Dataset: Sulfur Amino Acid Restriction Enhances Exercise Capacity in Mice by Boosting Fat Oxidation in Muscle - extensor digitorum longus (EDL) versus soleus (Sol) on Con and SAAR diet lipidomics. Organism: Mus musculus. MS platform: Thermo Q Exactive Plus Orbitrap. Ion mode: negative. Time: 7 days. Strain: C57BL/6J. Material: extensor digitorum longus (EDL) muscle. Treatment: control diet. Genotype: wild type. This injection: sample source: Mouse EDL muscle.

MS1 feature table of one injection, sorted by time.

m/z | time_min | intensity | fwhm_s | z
236.988 | 8.25 | 5.2e5 | 10 | -
721.373 | 8.25 | 4.4e5 | 11 | 1
238.985 | 8.25 | 3.2e5 | 10 | -
748.392 | 8.25 | 3.0e5 | 10 | 1
355.228 | 8.25 | 2.4e5 | 24 | -
976.540 | 8.25 | 2.1e5 | 41 | 1
890.468 | 8.25 | 2.0e5 | 34 | -
528.273 | 8.25 | 1.1e5 | 7 | -
309.244 | 8.27 | 8.8e5 | 11 | 1
339.158 | 8.27 | 6.6e5 | 10 | 1
489.278 | 8.27 | 5.4e5 | 11 | 1
552.273 | 8.27 | 4.7e5 | 8 | -
638.369 | 8.27 | 4.7e5 | 11 | 1
355.286 | 8.27 | 4.5e5 | 17 | 1
604.365 | 8.27 | 4.1e5 | 24 | 1
670.395 | 8.27 | 2.0e5 | 11 | 1
413.195 | 8.27 | 1.8e5 | 10 | -
656.379 | 8.27 | 1.7e5 | 11 | -
494.030 | 8.27 | 1.6e5 | 6 | -
523.400 | 8.27 | 1.6e5 | 64 | -
492.034 | 8.27 | 1.5e5 | 6 | -
555.426 | 8.27 | 1.1e5 | 29 | -
488.302 | 8.27 | 1.1e5 | 8 | -
439.343 | 8.30 | 3.0e5 | 39 | 1
591.294 | 8.30 | 1.9e5 | 8 | -
393.301 | 8.30 | 1.6e5 | 46 | -
209.155 | 8.30 | 1.6e5 | 25 | -
399.348 | 8.30 | 1.0e5 | 13 | -
355.204 | 8.32 | 2.5e5 | 11 | -
688.415 | 8.32 | 2.0e5 | 11 | -
652.383 | 8.32 | 1.8e5 | 13 | -
583.422 | 8.32 | 1.2e5 | 64 | -
958.530 | 8.32 | 1.1e5 | 38 | -
211.170 | 8.34 | 6.0e5 | 11 | 1
554.772 | 8.34 | 3.3e5 | 10 | -
752.488 | 8.34 | 3.3e5 | 6 | 1
457.366 | 8.34 | 3.0e5 | 10 | -
526.294 | 8.34 | 2.5e5 | 17 | 1
764.545 | 8.34 | 1.6e5 | 6 | -
826.524 | 8.34 | 1.3e5 | 7 | -
812.545 | 8.34 | 1.0e5 | 6 | -
891.471 | 8.34 | 1.0e5 | 39 | -
419.281 | 8.34 | 9.9e4 | 69 | -
395.317 | 8.37 | 6.9e5 | 22 | 1
540.331 | 8.37 | 5.3e5 | 10 | 1
407.317 | 8.37 | 5.2e5 | 11 | 1
557.321 | 8.37 | 4.1e5 | 10 | -
553.933 | 8.37 | 4.0e5 | 10 | 1
718.353 | 8.37 | 4.0e5 | 11 | 1
331.228 | 8.37 | 2.7e5 | 39 | 1
612.306 | 8.37 | 2.2e5 | 11 | 1
569.223 | 8.37 | 2.1e5 | 7 | -
541.412 | 8.37 | 1.9e5 | 45 | -
810.587 | 8.37 | 1.8e5 | 8 | 1
874.473 | 8.37 | 1.7e5 | 45 | 1
794.592 | 8.37 | 1.7e5 | 8 | -
624.353 | 8.37 | 1.5e5 | 10 | -
800.356 | 8.37 | 1.2e5 | 10 | -
479.375 | 8.37 | 1.2e5 | 28 | -
339.054 | 8.37 | 1.0e5 | 7 | -
277.166 | 8.39 | 7.9e5 | 8 | -
224.028 | 8.39 | 5.1e5 | 10 | -
251.129 | 8.39 | 3.5e5 | 10 | -
423.348 | 8.39 | 2.9e5 | 13 | 1
536.300 | 8.39 | 1.9e5 | 11 | -
553.411 | 8.39 | 1.8e5 | 45 | -
792.576 | 8.39 | 1.7e5 | 10 | 1
240.059 | 8.39 | 1.3e5 | 8 | -
499.090 | 8.39 | 1.2e5 | 10 | -
698.426 | 8.39 | 1.2e5 | 22 | -
241.057 | 8.39 | 1.2e5 | 7 | -
569.443 | 8.39 | 1.0e5 | 38 | -
512.404 | 8.39 | 9.9e4 | 15 | -
299.223 | 8.41 | 6.3e5 | 14 | 1
413.328 | 8.41 | 3.2e5 | 15 | 1
497.093 | 8.41 | 2.1e5 | 8 | -
365.306 | 8.41 | 1.2e5 | 36 | -
351.173 | 8.41 | 1.1e5 | 18 | -
343.168 | 8.41 | 1.0e5 | 7 | -
411.348 | 8.44 | 5.2e5 | 10 | 1
664.383 | 8.44 | 2.2e5 | 14 | 1
357.208 | 8.44 | 2.1e5 | 8 | -
297.080 | 8.44 | 1.1e5 | 25 | -
413.364 | 8.44 | 1.1e5 | 17 | -
474.343 | 8.44 | 1.0e5 | 8 | -
341.306 | 8.46 | 7.1e5 | 11 | 1
427.343 | 8.46 | 4.6e5 | 14 | -
453.359 | 8.46 | 4.1e5 | 27 | 1
341.213 | 8.46 | 3.5e5 | 11 | 1
511.401 | 8.46 | 2.5e5 | 21 | -
690.399 | 8.46 | 1.8e5 | 13 | 1
235.170 | 8.46 | 1.6e5 | 28 | -
411.179 | 8.46 | 1.4e5 | 8 | -
620.357 | 8.46 | 1.2e5 | 17 | -
200.174 | 8.46 | 1.1e5 | 8 | -
489.260 | 8.48 | 8.3e5 | 15 | 1
682.395 | 8.48 | 2.0e5 | 15 | -
421.333 | 8.48 | 1.9e5 | 14 | -
666.399 | 8.48 | 1.1e5 | 14 | -
441.359 | 8.51 | 2.8e5 | 15 | 1
